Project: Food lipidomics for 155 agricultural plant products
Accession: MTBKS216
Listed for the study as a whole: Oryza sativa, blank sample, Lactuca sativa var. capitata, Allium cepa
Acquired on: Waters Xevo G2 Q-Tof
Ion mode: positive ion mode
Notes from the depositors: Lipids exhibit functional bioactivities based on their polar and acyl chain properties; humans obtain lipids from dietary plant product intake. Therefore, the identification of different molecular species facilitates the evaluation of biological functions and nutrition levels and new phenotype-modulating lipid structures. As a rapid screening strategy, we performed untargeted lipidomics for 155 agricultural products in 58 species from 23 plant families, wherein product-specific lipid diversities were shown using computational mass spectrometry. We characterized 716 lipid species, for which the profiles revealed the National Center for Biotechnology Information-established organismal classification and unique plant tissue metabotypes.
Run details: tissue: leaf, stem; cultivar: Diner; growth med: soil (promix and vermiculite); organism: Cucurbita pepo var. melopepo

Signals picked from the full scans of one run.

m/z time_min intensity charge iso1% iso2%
441.115 0.24 1.1e4 - - -
455.131 0.25 5.2e3 1 19 -
118.085 0.26 3.8e3 1 11 -
156.042 0.27 5.0e3 1 9 8
287.055 0.27 1.8e3 - - -
442.120 0.28 2.5e3 - - -
138.055 0.28 2.5e3 - - -
291.047 0.29 6.0e3 1 11 -
305.064 0.30 1.7e3 - - -
411.178 0.30 2.7e3 1 23 -
425.154 0.30 2.5e3 - - -
182.190 0.30 2.1e3 - - -
275.073 0.31 1.8e3 - - -
165.102 0.32 1.0e4 1 10 -
202.122 0.32 4.5e3 - - -
211.167 0.32 1.9e3 - - -
207.140 0.32 1.7e3 - - -
227.157 0.33 1.9e3 - - -
225.137 0.35 1.9e3 - - -
227.159 0.39 1.7e3 - - -
269.201 0.65 1.7e4 1 22 -
268.191 0.78 1.2e4 - - -
270.205 0.78 2.6e3 - - -
267.185 0.79 3.1e4 - - -
227.064 0.82 2.6e3 - - -
324.235 0.87 1.6e3 - - -
227.164 0.90 2.6e3 - - -
105.003 1.22 1.9e3 - - -
309.119 1.25 5.6e3 - - -
317.287 1.25 1.6e3 - - -
279.159 1.27 2.3e3 1 21 -
373.302 1.27 1.6e3 1 23 -
149.025 1.28 6.6e3 - - -
316.284 1.29 7.4e3 - - -
372.300 1.29 4.9e3 - - -
519.328 1.30 1.7e3 - - -
281.165 1.32 2.4e3 - - -
518.322 1.37 6.0e3 - - -
319.308 1.47 2.0e3 - - -
497.312 1.48 1.6e3 1 31 -
318.300 1.50 1.0e4 1 24 -
353.268 1.50 6.1e3 1 26 -
532.347 1.50 3.3e3 - - -
409.273 1.50 2.5e3 - - -
409.277 1.51 2.2e3 - - -
537.297 1.51 1.9e3 - - -
520.337 1.57 3.1e3 1 26 -
374.318 1.59 1.8e3 - - -
962.262 1.69 5.3e3 2 67 -
961.758 1.69 2.3e3 - - -
228.233 1.69 2.1e3 1 18 -
1282.025 1.69 2.0e3 3 221 -
302.305 1.70 5.4e3 1 23 -
962.009 1.70 4.8e3 2 113 -
1283.676 1.70 1.7e3 1 14 -
1282.010 1.71 2.0e3 3 216 -
963.007 1.71 1.8e3 - - -
274.160 1.76 2.5e3 - - -
350.317 1.76 1.9e3 - - -
504.322 1.79 1.4e4 1 31 5
487.296 1.79 7.4e3 1 32 -
545.345 1.79 2.3e3 1 43 -
545.352 1.81 1.6e3 - - -
228.233 1.81 7.5e3 1 18 -
958.263 1.85 1.7e4 1 12 -
958.013 1.85 1.4e4 2 97 -
1276.680 1.85 1.0e4 3 224 -
958.764 1.85 9.1e3 1 3 -
957.762 1.85 7.6e3 - - -
1278.677 1.86 3.6e3 - - -
496.339 1.89 1.1e4 1 30 4
454.291 1.90 3.1e3 1 26 -
414.300 1.90 3.0e3 1 32 -
376.333 1.90 1.8e3 - - -
243.212 1.95 3.6e3 1 12 -
353.268 1.96 3.9e4 1 22 4
261.221 1.96 1.3e4 1 23 -
375.251 1.96 1.2e4 1 17 -
335.258 1.96 4.3e3 - - -
274.160 1.96 2.2e3 - - -
393.272 1.96 1.9e3 - - -
371.294 1.96 1.8e3 - - -
370.295 1.98 7.5e3 1 22 -
618.426 2.02 8.1e3 - - -
619.431 2.03 7.3e3 1 36 8
398.305 2.05 5.7e3 1 31 -
285.221 2.08 2.9e3 - - -
619.433 2.13 3.6e3 - - -
383.316 2.14 5.3e3 1 21 6
566.380 2.16 1.7e5 1 31 7
355.285 2.26 5.7e3 - - -
263.237 2.26 5.2e3 1 21 -
337.274 2.26 3.3e3 1 16 -
377.266 2.26 2.9e3 - - -
315.253 2.27 5.1e4 1 19 -
241.181 2.27 4.9e3 - - -
259.192 2.27 3.8e3 - - -
301.238 2.27 3.4e3 1 29 -
1163.000 2.33 4.0e3 3 189 -
400.321 2.33 2.8e3 1 30 -
